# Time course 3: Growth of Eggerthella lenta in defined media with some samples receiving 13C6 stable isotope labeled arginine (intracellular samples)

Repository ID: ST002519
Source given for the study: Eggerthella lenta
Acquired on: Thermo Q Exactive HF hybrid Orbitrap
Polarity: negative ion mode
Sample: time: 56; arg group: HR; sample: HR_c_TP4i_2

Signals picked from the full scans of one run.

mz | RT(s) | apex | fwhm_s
157.9314 | 441 | 7.6e4 | 7
143.9156 | 441 | 5.7e4 | 27
171.9470 | 441 | 5.6e4 | 17
229.9375 | 441 | 5.1e4 | 4
292.9667 | 441 | 4.1e4 | 4
247.9690 | 441 | 3.7e4 | 3
295.9748 | 441 | 3.6e4 | 5
297.9701 | 441 | 2.5e4 | 4
275.8881 | 441 | 2.3e4 | 15
159.9392 | 441 | 2.1e4 | 25
361.9623 | 441 | 1.8e4 | 3
133.9237 | 441 | 1.7e4 | 7
82.9720 | 441 | 1.4e4 | 30
148.0439 | 442 | 6.7e4 | 5
273.8913 | 442 | 1.6e5 | 28
100.9305 | 442 | 7.0e4 | 11
144.9166 | 442 | 5.9e4 | 15
274.8908 | 442 | 4.6e4 | 34
160.0616 | 442 | 4.2e4 | 4
196.9032 | 442 | 3.4e4 | 31
178.9032 | 442 | 3.3e4 | 30
338.9722 | 442 | 2.4e4 | 3
216.8769 | 442 | 2.3e4 | 7
363.9622 | 442 | 1.5e4 | 4
134.9247 | 442 | 1.5e4 | 11
231.9386 | 442 | 1.4e4 | 11
283.9457 | 442 | 1.4e4 | 4
114.9341 | 443 | 2.0e5 | 31
223.9087 | 443 | 1.7e5 | 30
207.0512 | 443 | 1.6e4 | 5
136.8986 | 443 | 1.3e4 | 18
248.9220 | 443 | 1.3e4 | 15
115.9427 | 444 | 1.8e5 | 17
257.8195 | 444 | 4.7e4 | 8
195.9138 | 444 | 1.8e4 | 25
145.0700 | 445 | 1.9e4 | 46
90.9876 | 446 | 4.3e4 | 9
311.8337 | 446 | 3.0e4 | 22
372.8084 | 446 | 1.8e4 | 13
317.8306 | 446 | 1.6e4 | 8
